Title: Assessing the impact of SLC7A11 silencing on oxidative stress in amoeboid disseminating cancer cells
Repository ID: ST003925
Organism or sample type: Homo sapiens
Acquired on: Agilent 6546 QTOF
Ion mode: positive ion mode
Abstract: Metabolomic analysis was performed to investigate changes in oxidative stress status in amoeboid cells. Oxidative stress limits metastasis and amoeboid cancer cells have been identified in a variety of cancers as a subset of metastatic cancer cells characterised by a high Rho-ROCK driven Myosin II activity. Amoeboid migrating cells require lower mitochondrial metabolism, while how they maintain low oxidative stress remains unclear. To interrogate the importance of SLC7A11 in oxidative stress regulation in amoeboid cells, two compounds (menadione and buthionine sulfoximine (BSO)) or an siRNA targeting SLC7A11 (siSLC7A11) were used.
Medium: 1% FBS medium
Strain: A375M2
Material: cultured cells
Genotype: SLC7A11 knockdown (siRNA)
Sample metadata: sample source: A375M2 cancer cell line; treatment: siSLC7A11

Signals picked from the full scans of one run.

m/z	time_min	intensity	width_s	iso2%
1159.812	12.60	8.8e3	15	-
1485.480	12.60	8.8e3	17	-
1026.223	12.60	7.3e3	6	-
1304.282	12.60	6.6e3	7	-
1022.941	12.61	1.1e4	13	-
1280.672	12.61	1.1e4	12	-
1136.505	12.61	1.1e4	6	-
1150.145	12.61	7.9e3	15	-
1026.533	12.61	7.3e3	7	-
1282.521	12.61	6.8e3	12	-
1179.799	12.61	5.8e3	7	-
1158.045	12.61	4.9e3	8	-
1138.594	12.63	1.3e4	9	-
1149.813	12.63	1.1e4	17	-
1293.791	12.63	8.4e3	22	-
1300.266	12.63	7.9e3	8	-
1150.029	12.63	7.8e3	14	-
1035.128	12.63	7.7e3	8	-
1138.805	12.63	6.7e3	10	-
941.220	12.63	6.6e3	8	-
1136.603	12.65	1.1e4	10	-
1293.543	12.65	9.1e3	22	-
1293.667	12.65	8.8e3	23	-
1293.413	12.65	8.7e3	20	-
1159.701	12.65	8.5e3	20	-
1150.267	12.65	7.9e3	24	-
1283.290	12.65	7.9e3	8	-
1149.604	12.65	7.8e3	5	-
1141.152	12.65	5.4e3	5	-
1155.142	12.65	5.3e3	19	-
929.772	12.66	1.1e4	10	-
311.100	12.66	9.6e3	5	-
1149.825	12.66	9.6e3	20	-
1035.033	12.66	7.9e3	10	-
1034.740	12.66	7.8e3	7	-
1149.714	12.66	7.7e3	21	-
1300.400	12.66	7.6e3	9	-
1293.435	12.66	6.9e3	10	-
1040.243	12.66	6.0e3	11	-
1175.143	12.66	5.7e3	9	-
282.890	12.66	5.4e3	6	-
1150.156	12.68	9.1e3	6	-
1460.205	12.68	7.8e3	7	-
1034.937	12.68	7.4e3	16	-
1149.595	12.68	6.7e3	28	-
1155.934	12.68	6.4e3	13	-
1158.128	12.68	6.2e3	7	-
1035.148	12.68	6.2e3	12	-
1034.847	12.68	5.7e3	8	-
941.038	12.68	5.3e3	12	-
396.889	12.68	5.2e3	13	-
1294.050	12.68	5.1e3	7	-
1022.558	12.70	9.2e3	8	-
1138.375	12.70	8.3e3	16	-
1293.423	12.70	8.3e3	18	-
1460.187	12.70	7.9e3	12	-
1024.841	12.70	7.2e3	23	-
1034.832	12.70	6.9e3	12	-
1293.803	12.70	6.0e3	12	-
456.824	12.70	5.1e3	7	-
1136.055	12.71	1.2e4	7	-
1293.554	12.71	7.9e3	14	-
1135.482	12.73	7.6e3	13	-
1138.707	12.73	7.4e3	24	-
1280.529	12.73	7.3e3	7	-
610.798	12.73	6.2e3	19	-
325.112	12.75	1.3e4	9	-
1035.133	12.75	8.7e3	15	-
1035.038	12.75	7.3e3	17	-
1186.359	12.75	5.9e3	9	-
1184.464	12.75	5.5e3	7	-
1293.684	12.75	5.5e3	19	-
1076.704	12.75	5.2e3	8	-
1080.875	12.76	7.7e3	6	-
1186.662	12.76	7.7e3	5	-
1188.863	12.76	6.5e3	8	-
1024.941	12.76	6.5e3	11	-
1184.562	12.76	6.0e3	4	-
1084.507	12.76	6.0e3	5	-
930.031	12.76	5.5e3	8	-
1150.489	12.76	5.5e3	6	-
1155.920	12.76	5.1e3	12	-
1169.266	12.76	4.6e3	13	-
1277.917	12.78	1.5e4	13	-
1186.466	12.78	7.4e3	5	-
1299.658	12.78	7.0e3	15	-
1084.595	12.78	6.8e3	5	-
1191.256	12.78	6.7e3	9	-
1150.584	12.78	6.5e3	11	-
519.272	12.78	6.4e3	4	-
1193.158	12.78	6.2e3	5	-
1315.666	12.78	5.6e3	12	-
1460.045	12.78	5.4e3	11	-
1155.678	12.78	5.0e3	9	-
1190.461	12.78	4.7e3	7	-
351.095	12.80	2.0e4	5	-
1191.048	12.80	8.3e3	6	-
1149.944	12.80	7.8e3	15	-
1188.564	12.80	7.0e3	7	-
1193.353	12.80	6.8e3	5	-
